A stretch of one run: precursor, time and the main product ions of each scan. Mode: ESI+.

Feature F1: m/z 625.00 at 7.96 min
607.402 4
569.199 7
565.382 6
564.380 29
563.617 4
563.377 100
411.195 5
410.187 13
409.184 69
321.147 3
314.285 3
313.142 3
263.128 4
242.155 4
207.066 4
203.107 6
149.023 3
117.092 3

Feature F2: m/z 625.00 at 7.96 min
607.402 5
601.132 8
569.200 6
565.382 6
564.380 28
563.617 4
563.377 100
412.202 3
411.198 14
410.187 10
409.184 47
401.173 5
279.094 3
263.128 3
229.048 3
207.066 6
203.107 4
149.024 5

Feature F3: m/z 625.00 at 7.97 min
607.403 6
602.136 5
601.133 16
569.201 6
565.383 6
564.381 29
563.618 3
563.378 100
489.305 3
413.124 4
412.203 8
411.200 37
410.188 5
409.184 27
401.173 7
229.048 5
207.066 9
149.024 7

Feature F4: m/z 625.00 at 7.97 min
607.403 7
602.136 9
601.132 30
569.200 5
565.382 6
564.380 28
563.377 100
413.123 5
412.203 18
411.200 85
409.184 13
401.174 7
265.145 5
229.048 9
207.066 14
205.122 6
177.128 4
149.024 11

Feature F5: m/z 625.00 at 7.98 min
617.100 4
607.403 5
602.136 11
601.132 34
565.383 4
564.380 20
563.377 72
413.124 5
412.203 22
411.405 4
411.200 100
409.184 6
265.145 7
229.048 10
207.066 15
205.123 8
177.128 6
149.024 12

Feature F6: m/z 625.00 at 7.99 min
617.100 4
607.403 5
602.136 13
601.132 42
564.380 15
563.377 57
437.194 5
413.123 4
412.204 21
411.200 100
409.184 4
355.082 4
265.145 8
229.048 11
207.066 16
205.123 9
177.128 6
149.024 13

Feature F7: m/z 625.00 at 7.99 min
617.100 4
607.404 4
602.136 12
601.132 38
564.380 11
563.377 40
437.194 12
413.206 3
413.127 5
412.203 20
411.200 100
265.144 6
229.048 9
207.066 14
205.123 7
177.128 5
149.024 12
119.086 4

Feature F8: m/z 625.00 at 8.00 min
607.403 4
602.135 11
601.132 35
564.380 9
563.377 34
438.198 7
437.194 28
413.124 4
412.202 16
411.199 100
409.184 4
265.144 5
229.048 8
207.066 14
205.123 6
177.128 4
149.024 10
119.086 8

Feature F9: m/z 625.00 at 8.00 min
607.403 8
602.135 17
601.132 53
564.380 15
563.377 54
453.168 6
438.198 23
437.194 89
413.124 6
412.203 21
411.200 100
409.184 11
265.144 7
229.048 13
207.066 22
205.123 8
149.024 17
119.086 26

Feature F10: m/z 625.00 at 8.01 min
607.403 7
602.136 11
601.132 36
564.380 11
563.377 40
453.168 7
438.197 25
437.194 100
413.124 4
412.203 15
411.199 73
409.184 15
265.144 5
229.047 8
207.066 15
205.123 5
149.024 11
119.086 28

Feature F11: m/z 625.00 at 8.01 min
607.403 6
602.135 8
601.132 25
564.380 9
563.377 34
453.168 8
438.197 26
437.194 100
412.203 16
411.199 78
409.184 20
265.144 5
229.048 5
207.066 11
205.123 5
177.127 4
149.024 8
119.086 27

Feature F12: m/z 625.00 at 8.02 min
607.403 7
602.136 5
601.132 16
564.380 8
563.377 31
453.168 6
438.197 22
437.194 89
412.203 20
411.199 100
410.187 5
409.184 22
265.144 6
207.066 8
205.123 7
177.127 6
149.024 6
119.086 23

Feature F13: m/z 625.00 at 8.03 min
607.403 6
601.131 7
564.380 5
563.377 20
453.169 4
438.197 12
437.194 49
412.203 22
411.405 4
411.200 100
410.187 3
409.184 17
265.144 7
207.066 5
205.123 8
177.127 6
149.024 4
119.086 11

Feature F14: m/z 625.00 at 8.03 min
607.403 4
601.132 3
564.380 4
563.377 13
438.198 5
437.194 21
435.106 4
412.206 19
411.199 100
409.184 11
314.285 2
265.144 7
237.149 2
207.065 3
205.123 9
177.128 7
149.024 3
119.086 6

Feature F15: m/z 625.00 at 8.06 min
563.378 3
438.199 2
437.194 9
413.205 3
412.203 23
411.405 4
411.200 100
354.177 6
353.173 31
314.285 3
279.094 2
265.145 6
205.123 8
201.047 2
189.092 3
177.128 7
119.086 3
84.960 2

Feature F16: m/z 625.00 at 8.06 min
563.377 4
437.194 10
413.205 3
412.203 20
411.405 4
411.200 100
375.156 4
354.177 15
353.173 72
314.285 4
285.188 4
279.094 3
268.264 3
265.145 6
205.123 7
201.047 3
189.091 6
177.127 6

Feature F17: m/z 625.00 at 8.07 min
563.375 4
437.194 7
413.206 4
412.203 20
411.199 97
375.155 5
354.176 22
353.172 100
314.285 4
285.187 5
279.094 4
268.264 11
265.144 5
205.123 7
201.048 4
189.091 8
177.127 6
84.960 3

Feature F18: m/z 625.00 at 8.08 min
437.195 3
413.206 3
412.203 21
411.405 4
411.200 100
375.155 4
354.177 14
353.173 68
314.285 3
285.187 3
279.094 3
269.268 3
268.264 16
265.144 5
205.123 8
189.091 6
177.128 7
84.960 3

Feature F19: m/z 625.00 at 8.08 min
413.205 4
412.203 24
411.405 4
411.200 100
354.177 7
353.173 33
314.285 2
285.187 2
279.094 2
269.267 2
268.264 14
265.144 6
237.149 2
205.123 8
201.047 2
189.091 3
177.128 7
84.960 2

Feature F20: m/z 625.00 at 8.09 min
561.362 2
413.206 5
412.203 20
411.200 100
354.176 3
353.173 13
314.285 2
279.094 2
269.268 2
268.264 10
265.144 6
237.149 2
205.123 9
201.048 2
189.092 2
177.128 7
159.117 2
121.101 2

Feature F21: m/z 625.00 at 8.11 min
563.377 3
561.362 6
423.199 3
413.204 3
412.203 20
411.405 4
411.199 100
409.184 5
314.285 3
279.094 3
265.145 5
242.285 2
207.066 3
205.123 5
201.047 3
177.127 4
149.024 2
84.960 3

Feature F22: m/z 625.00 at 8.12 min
563.376 5
561.360 9
423.199 3
413.205 3
412.203 20
411.199 100
409.183 10
314.284 5
279.094 5
265.146 5
265.107 5
242.286 4
207.066 5
205.122 4
201.047 5
177.127 4
149.024 3
84.960 4

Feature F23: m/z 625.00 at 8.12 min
563.375 7
562.367 4
561.361 16
412.202 19
411.199 100
409.184 15
314.285 8
302.286 4
300.270 4
279.094 8
265.147 4
265.108 13
242.285 6
207.066 9
201.047 8
191.107 5
149.024 6
84.960 8

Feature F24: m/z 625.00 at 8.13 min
563.376 12
562.366 7
561.361 24
412.203 20
411.199 100
409.184 24
401.173 6
326.285 7
314.285 12
302.286 7
279.094 14
265.108 30
255.232 9
242.286 7
207.066 17
201.047 12
149.024 11
84.960 12

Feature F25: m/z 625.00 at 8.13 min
563.376 17
562.365 9
561.361 33
412.204 20
411.199 100
409.184 31
401.173 17
323.161 12
314.285 17
302.285 10
283.171 11
279.095 14
265.108 54
255.232 12
207.066 23
201.047 14
149.024 15
84.960 16

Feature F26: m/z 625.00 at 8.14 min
563.375 13
561.361 23
412.203 19
411.199 100
409.184 25
401.172 30
326.285 8
323.162 13
314.285 14
302.284 8
283.170 12
279.094 13
265.108 47
255.232 8
207.065 19
201.047 13
149.023 12
84.960 12

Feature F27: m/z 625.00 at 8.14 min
563.375 8
561.361 16
412.203 20
411.200 100
409.184 15
402.176 7
401.173 25
323.162 10
314.285 9
283.171 9
279.095 9
265.108 27
207.066 12
205.123 6
201.047 8
187.076 6
149.024 8
84.960 8

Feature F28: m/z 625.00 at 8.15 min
563.376 5
561.360 10
412.203 20
411.199 100
409.184 11
401.173 19
323.161 5
314.285 7
283.170 5
279.094 6
265.146 5
265.108 16
207.066 8
205.122 6
201.047 6
177.127 5
149.024 5
84.960 5

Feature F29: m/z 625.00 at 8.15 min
563.375 4
561.361 8
413.207 3
412.203 20
411.200 100
409.184 9
401.173 12
314.285 6
283.170 4
279.094 5
265.145 5
265.108 12
207.066 6
205.123 6
201.047 5
177.127 5
149.024 3
84.960 4

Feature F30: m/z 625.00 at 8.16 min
563.376 4
561.362 8
413.205 3
412.204 20
411.200 100
409.184 8
401.174 7
397.199 3
314.285 5
279.094 5
265.145 4
265.108 11
207.066 6
205.123 5
201.048 5
177.127 4
149.024 3
84.960 5

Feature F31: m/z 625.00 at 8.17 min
563.375 4
561.361 6
495.273 4
412.203 20
411.200 100
409.184 8
401.173 4
397.200 4
335.220 4
314.285 6
279.094 6
265.146 4
265.107 12
207.066 7
205.123 4
201.047 5
149.024 4
84.960 5

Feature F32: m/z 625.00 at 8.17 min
563.378 3
561.361 6
495.273 7
423.199 3
412.204 20
411.200 100
409.185 8
397.199 3
335.220 4
326.286 4
314.285 6
279.094 7
265.108 13
207.066 7
201.048 6
191.107 4
149.024 4
84.960 6

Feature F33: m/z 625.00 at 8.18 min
561.359 6
495.272 9
423.202 4
412.203 20
411.199 100
409.183 7
335.219 5
326.285 4
314.285 7
302.286 4
279.094 7
265.108 12
207.066 7
201.047 7
191.107 5
163.112 4
149.024 5
84.960 7

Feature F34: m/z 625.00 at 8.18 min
561.362 6
495.272 9
423.201 6
412.203 19
411.200 100
409.185 8
401.174 7
335.221 5
326.286 5
314.285 8
279.094 10
265.108 13
207.066 8
201.047 8
191.108 5
163.113 5
149.025 5
84.960 8

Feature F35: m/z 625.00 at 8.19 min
495.273 7
485.252 6
423.200 8
412.203 20
411.199 100
409.184 10
402.176 5
401.172 21
326.284 5
314.285 10
279.094 12
265.107 17
207.066 11
201.046 10
191.107 5
163.111 6
149.024 6
84.960 11

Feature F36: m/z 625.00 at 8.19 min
485.251 10
423.201 9
412.203 20
411.199 100
409.184 13
402.176 13
401.173 53
326.286 7
314.285 13
302.286 6
282.222 6
279.094 13
265.108 20
207.066 13
201.047 13
149.024 8
91.054 7
84.960 14

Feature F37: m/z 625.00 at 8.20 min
485.251 11
423.200 11
412.203 19
411.200 96
409.185 15
402.176 24
401.173 100
333.204 7
326.285 7
314.285 14
304.301 11
279.094 13
265.108 21
207.066 14
201.047 13
149.024 10
91.055 12
84.960 14

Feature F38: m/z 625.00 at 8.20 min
485.252 7
423.201 8
412.203 13
411.200 71
409.184 10
402.176 25
401.173 100
326.285 6
314.284 11
304.300 18
279.094 11
265.108 13
212.238 8
207.066 9
201.047 11
149.024 7
91.055 13
84.960 11

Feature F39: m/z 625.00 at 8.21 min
423.200 6
412.203 13
411.199 67
409.185 8
402.176 26
401.173 100
326.285 6
314.284 9
305.304 5
304.301 26
279.094 10
265.108 10
212.238 12
207.066 8
201.047 9
149.024 5
91.055 16
84.960 10

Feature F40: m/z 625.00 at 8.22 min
412.203 15
411.199 76
409.184 7
402.176 24
401.173 100
337.235 7
333.204 7
326.285 6
314.285 11
304.301 29
279.094 11
265.108 8
212.238 14
207.066 8
201.047 11
149.024 6
91.055 18
84.960 11

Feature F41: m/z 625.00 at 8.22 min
412.203 20
411.199 100
409.183 7
402.176 22
401.173 92
337.236 9
333.206 9
326.285 7
314.284 13
304.300 26
302.285 7
279.094 13
265.108 9
212.237 12
207.066 9
201.047 14
91.055 17
84.960 13

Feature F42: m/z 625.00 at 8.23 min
441.225 6
437.194 8
412.204 21
411.199 100
409.186 6
402.176 15
401.173 61
337.235 6
333.204 7
326.284 6
314.284 13
304.300 14
279.094 12
265.107 8
207.066 8
201.047 12
91.055 10
84.960 11

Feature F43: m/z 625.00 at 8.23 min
441.226 11
437.194 10
412.203 20
411.200 100
402.177 10
401.173 48
339.180 7
333.204 7
314.283 11
282.223 6
279.094 11
265.108 7
207.067 8
201.048 10
163.112 6
149.025 5
91.054 7
84.960 10

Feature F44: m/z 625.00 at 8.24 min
441.225 17
437.194 9
412.203 20
411.199 100
402.176 11
401.173 46
339.180 11
337.177 8
337.106 6
333.203 6
326.284 5
314.285 10
279.094 10
265.108 5
207.066 7
201.047 10
163.112 5
84.960 10

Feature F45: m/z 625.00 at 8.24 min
529.279 10
441.226 20
437.195 6
412.203 19
411.199 100
402.176 11
401.173 46
339.179 15
337.178 8
337.105 17
333.204 8
326.285 5
314.285 11
290.285 6
279.093 10
207.066 7
201.047 10
84.960 10

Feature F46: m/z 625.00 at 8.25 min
529.278 15
441.225 20
412.203 21
411.199 100
402.176 10
401.173 41
339.179 19
338.109 7
337.177 9
337.105 39
333.204 9
314.284 12
290.285 8
279.094 12
207.066 8
201.048 12
105.070 7
84.960 11

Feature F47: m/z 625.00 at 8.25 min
529.277 16
441.226 15
412.203 17
411.199 100
401.173 29
339.179 20
338.108 12
337.105 66
333.204 12
326.285 7
314.285 12
290.285 10
279.094 15
207.066 8
201.047 12
105.033 9
84.960 12
77.039 7

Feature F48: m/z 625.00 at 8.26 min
529.277 14
441.226 9
412.203 19
411.200 100
401.172 22
339.179 14
338.109 15
337.105 82
333.204 13
326.285 7
314.285 13
290.285 7
279.095 14
207.066 10
201.047 14
105.034 12
84.960 13
77.039 7

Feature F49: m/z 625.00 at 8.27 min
529.278 8
412.203 20
411.200 100
402.179 8
401.173 28
339.178 9
338.109 13
337.105 72
333.204 12
328.301 7
326.285 7
314.285 12
279.094 14
207.066 8
201.047 12
105.034 10
84.960 13
77.039 6

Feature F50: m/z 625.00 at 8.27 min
412.203 20
411.199 100
402.177 13
401.173 51
339.180 6
338.109 10
337.105 50
333.203 8
328.300 7
326.285 7
314.285 12
279.094 11
207.067 8
201.047 11
163.112 7
105.034 7
91.055 6
84.960 11

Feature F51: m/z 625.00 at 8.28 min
412.204 21
411.199 100
402.176 23
401.173 95
339.178 8
338.109 6
337.236 8
337.105 35
333.203 8
328.301 8
326.284 8
314.285 12
279.094 16
208.170 7
207.066 9
201.047 15
163.112 7
84.960 14

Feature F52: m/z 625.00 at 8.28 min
412.203 12
411.200 62
402.177 24
401.173 100
339.180 8
337.236 9
337.106 12
335.219 5
333.203 6
328.301 7
326.285 7
314.284 9
279.094 13
208.171 5
207.066 7
201.047 11
149.024 5
84.960 11

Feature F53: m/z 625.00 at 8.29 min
573.303 9
412.204 9
411.199 41
402.177 23
401.173 100
339.180 12
337.236 9
337.106 6
335.220 6
335.162 5
333.204 6
328.300 8
326.285 7
314.285 9
279.094 12
207.066 7
201.047 13
84.960 11

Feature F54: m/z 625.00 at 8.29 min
573.304 22
497.236 11
485.252 18
447.275 7
412.203 7
411.199 38
402.176 24
401.173 100
339.180 17
337.234 9
328.300 11
326.284 10
314.284 12
302.286 7
279.094 15
207.065 9
201.047 16
84.960 13

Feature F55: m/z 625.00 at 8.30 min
574.306 13
573.304 48
497.237 26
486.256 16
485.252 58
412.203 12
411.200 55
402.177 25
401.173 100
339.179 24
328.301 19
326.285 19
314.284 21
279.094 24
210.087 12
207.066 16
201.048 24
84.960 22

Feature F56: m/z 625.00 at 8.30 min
574.308 17
573.304 53
497.236 34
486.255 26
485.251 100
447.272 13
412.203 16
411.199 73
401.173 52
339.179 21
328.301 19
326.284 20
314.284 20
279.095 28
210.087 16
207.066 15
201.047 27
84.960 22

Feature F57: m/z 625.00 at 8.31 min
573.304 35
497.237 34
486.255 25
485.251 100
447.275 11
412.203 15
411.200 82
401.173 17
339.178 15
335.219 11
328.300 16
326.284 19
314.285 19
279.094 23
210.087 16
207.067 14
201.047 22
84.960 23

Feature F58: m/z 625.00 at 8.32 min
573.303 23
497.237 37
486.255 23
485.252 100
447.274 12
412.203 18
411.200 90
339.181 12
335.220 13
328.301 16
326.284 22
314.285 21
279.094 26
265.108 15
210.087 20
207.066 16
201.047 24
84.960 23

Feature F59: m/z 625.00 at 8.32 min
497.237 46
486.255 18
485.252 78
412.204 19
411.200 100
335.220 17
328.300 18
326.285 23
314.285 27
282.223 13
279.094 25
265.108 21
210.087 21
207.066 20
201.047 26
149.024 15
91.055 13
84.960 26

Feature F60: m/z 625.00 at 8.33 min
617.330 19
497.237 58
485.251 55
469.288 18
423.201 17
411.200 100
335.220 22
328.300 23
326.285 33
316.301 16
314.285 31
279.094 37
265.108 31
210.087 26
207.066 30
201.047 34
149.023 17
84.960 35

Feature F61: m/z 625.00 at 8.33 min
618.335 22
617.330 64
497.237 79
485.253 32
471.167 22
469.287 24
411.199 100
335.220 28
328.301 36
326.285 41
314.285 45
279.094 49
265.108 45
210.087 32
207.066 41
201.047 50
149.024 26
84.960 48

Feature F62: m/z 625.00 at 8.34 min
618.334 31
617.330 100
497.237 62
471.166 21
469.288 21
411.200 61
328.301 29
326.284 32
314.285 36
290.285 19
279.094 48
265.108 43
210.087 27
207.066 36
201.046 43
149.024 21
105.070 19
84.960 38

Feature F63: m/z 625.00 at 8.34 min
618.333 31
617.330 100
529.277 30
497.237 47
471.166 17
469.289 15
411.199 31
328.301 22
326.285 19
314.285 24
290.285 16
279.094 33
265.108 35
210.088 24
207.066 24
201.047 29
149.024 16
84.960 29

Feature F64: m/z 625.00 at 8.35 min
618.335 36
617.330 100
530.281 19
529.277 63
497.237 57
471.167 23
469.287 16
411.200 22
328.300 20
326.285 19
314.286 23
279.095 33
265.109 46
210.088 29
207.066 28
201.047 30
149.024 16
84.960 27

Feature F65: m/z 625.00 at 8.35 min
618.334 22
617.330 63
530.280 30
529.277 100
498.240 15
497.236 60
471.166 19
438.225 20
411.201 16
328.301 17
326.286 14
314.285 19
279.094 23
265.107 36
210.087 28
207.066 19
201.047 25
84.960 21

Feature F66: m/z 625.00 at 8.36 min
617.329 25
530.280 31
529.277 100
498.241 12
497.236 52
471.167 13
438.225 25
411.200 11
351.184 10
328.301 12
314.285 12
300.288 10
279.094 16
265.108 25
210.087 25
207.067 14
201.047 15
84.960 15

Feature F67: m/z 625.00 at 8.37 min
617.331 12
530.280 30
529.277 100
498.240 12
497.236 51
471.167 11
438.225 36
411.200 11
328.300 10
327.168 14
314.284 11
300.288 13
279.094 17
265.108 23
210.086 24
207.066 13
201.047 13
84.960 13

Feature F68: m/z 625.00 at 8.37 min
530.280 31
529.278 100
498.240 14
497.237 62
471.167 13
439.228 14
438.225 55
411.199 11
328.300 12
327.168 36
314.285 12
300.289 17
279.094 18
265.108 26
210.087 26
207.066 16
201.047 16
84.960 16

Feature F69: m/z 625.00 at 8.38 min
530.279 30
529.277 100
498.240 19
497.236 79
471.165 17
439.229 20
438.225 80
412.322 28
327.168 78
314.285 18
300.288 21
279.094 25
265.108 39
210.087 32
207.066 23
201.047 25
105.070 18
84.960 22

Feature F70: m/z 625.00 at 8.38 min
530.280 21
529.278 67
497.237 70
471.166 21
438.226 73
412.322 49
333.204 21
328.301 22
327.169 100
314.285 24
300.288 21
279.094 34
265.108 54
210.088 25
207.066 31
201.047 30
105.070 22
84.960 27

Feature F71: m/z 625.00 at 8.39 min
621.418 26
529.278 33
497.237 60
471.166 31
438.226 58
412.321 63
337.177 24
333.204 26
328.300 27
327.168 100
314.285 28
279.094 37
265.108 66
256.170 24
207.067 41
201.047 40
149.024 26
84.960 34

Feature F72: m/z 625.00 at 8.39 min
621.419 46
573.304 83
497.236 61
471.165 39
438.226 39
429.189 83
412.321 65
337.178 37
333.204 35
328.300 40
327.168 91
279.093 60
265.108 100
256.171 51
207.066 73
201.046 54
149.024 46
84.960 53

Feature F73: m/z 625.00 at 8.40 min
621.418 21
619.181 22
574.308 28
573.304 86
497.235 23
471.166 20
430.192 21
429.189 100
328.300 19
327.169 21
279.094 26
265.108 46
256.171 21
211.109 18
207.066 42
201.047 23
149.024 30
84.960 23

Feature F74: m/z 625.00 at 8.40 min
621.420 13
619.183 17
574.308 25
573.304 78
497.237 13
471.166 11
430.192 24
429.189 100
413.124 10
279.094 11
265.108 26
256.170 10
229.048 10
211.108 11
207.066 29
201.047 10
149.024 18
84.960 10

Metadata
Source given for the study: cover crops
Setting: hydroponic
Material: root exudate
Method: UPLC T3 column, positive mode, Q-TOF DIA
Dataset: CoverCrop RootExudates LCMS/MS DIA
Tags: cover crops, root exudates
